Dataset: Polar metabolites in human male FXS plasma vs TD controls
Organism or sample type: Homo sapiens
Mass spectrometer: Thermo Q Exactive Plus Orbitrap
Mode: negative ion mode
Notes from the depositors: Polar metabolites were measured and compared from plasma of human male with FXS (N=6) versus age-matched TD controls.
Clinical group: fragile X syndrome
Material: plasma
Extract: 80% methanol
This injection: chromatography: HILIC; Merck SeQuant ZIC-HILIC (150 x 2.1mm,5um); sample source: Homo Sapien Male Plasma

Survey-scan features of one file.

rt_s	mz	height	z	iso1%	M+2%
396	141.066	7.1e4	-	-	-
397	94.950	7.2e4	-	-	-
399	251.101	1.0e5	-	-	-
400	133.051	5.5e5	-	-	-
400	411.090	8.3e4	-	-	-
400	121.003	7.8e4	-	-	-
400	139.039	6.6e4	-	-	-
401	288.022	5.0e5	-	-	-
401	341.109	2.4e5	-	-	-
401	195.905	7.4e4	-	-	-
403	150.022	3.0e5	-	-	-
403	119.072	2.6e5	-	-	-
403	309.007	1.7e5	-	-	-
403	115.014	9.4e4	-	-	-
403	170.081	8.7e4	-	-	-
403	294.179	8.0e4	-	-	-
403	126.019	6.9e4	-	-	-
403	323.099	6.6e4	-	-	-
404	93.033	6.5e5	-	-	-
404	163.039	1.2e5	-	-	-
404	115.051	9.2e4	-	-	-
404	176.046	8.5e4	-	-	-
404	200.023	8.2e4	-	-	-
404	366.053	8.2e4	-	-	-
404	145.061	7.3e4	-	-	-
404	317.112	6.6e4	-	-	-
404	311.004	1.1e5	-	-	-
405	168.077	3.1e5	-	-	-
405	140.071	2.3e5	-	-	-
405	187.108	1.7e5	-	-	-
405	114.051	1.1e5	-	-	-
405	323.988	1.1e5	-	-	-
405	356.028	9.4e4	-	-	-
405	165.066	9.2e4	-	-	-
405	221.154	9.1e4	-	-	-
405	169.051	8.9e4	-	-	-
405	164.071	8.7e4	-	-	-
405	324.073	8.6e4	-	-	-
405	342.043	7.1e4	-	-	-
406	383.123	3.8e5	1	21	-
406	413.999	1.5e5	-	-	-
407	186.086	6.2e5	-	-	-
407	120.065	4.1e5	-	-	-
407	391.155	1.6e5	-	-	-
407	289.063	1.4e5	-	-	-
407	171.138	1.3e5	-	-	-
408	151.060	6.7e5	-	-	-
408	202.048	2.9e5	-	-	-
408	355.034	2.0e5	1	14	-
408	432.009	1.9e5	1	23	-
408	166.017	1.7e5	-	-	-
408	150.048	9.2e4	-	-	-
410	170.996	7.8e5	-	-	-
410	177.040	6.2e5	-	-	-
410	165.039	5.7e5	-	-	-
410	94.003	2.5e5	-	-	-
410	135.019	1.6e5	-	-	-
410	199.062	1.4e5	-	-	-
410	360.052	1.4e5	1	10	-
410	193.090	1.4e5	-	-	-
410	110.043	1.3e5	-	-	-
410	188.093	1.1e5	-	-	-
410	242.041	8.9e4	-	-	-
410	267.066	8.6e4	-	-	-
410	137.071	8.0e4	-	-	-
410	140.034	7.7e4	-	-	-
410	220.101	7.4e4	-	-	-
410	150.055	7.4e4	-	-	-
410	126.055	7.2e4	-	-	-
411	82.040	5.3e5	-	-	-
411	107.024	5.2e5	-	-	-
411	138.066	2.9e5	-	-	-
411	150.022	2.8e5	-	-	-
411	146.054	1.6e5	-	-	-
411	76.003	1.4e5	-	-	-
411	104.024	1.3e5	-	-	-
411	204.088	1.2e5	-	-	-
411	140.045	1.2e5	-	-	-
411	155.035	1.2e5	-	-	-
411	180.077	9.8e4	-	-	-
411	98.035	9.7e4	-	-	-
411	212.057	9.3e4	-	-	-
411	138.019	9.1e4	-	-	-
411	97.003	8.8e4	-	-	-
411	126.019	7.3e4	-	-	-
411	146.045	7.0e4	-	-	-
411	232.028	3.4e5	-	-	-
413	233.924	5.3e5	-	-	-
413	156.943	4.7e5	-	-	-
413	94.991	1.3e5	-	-	-
413	108.032	7.9e4	-	-	-
413	141.066	7.2e4	-	-	-
413	123.901	7.2e4	-	-	-
414	125.023	8.7e5	-	-	-
414	155.946	7.7e5	1	12	-
414	234.921	4.0e5	-	-	-
414	406.903	2.9e5	-	-	-
414	311.902	2.1e5	-	-	-
414	205.072	1.5e5	-	-	-
414	312.899	1.5e5	-	-	-
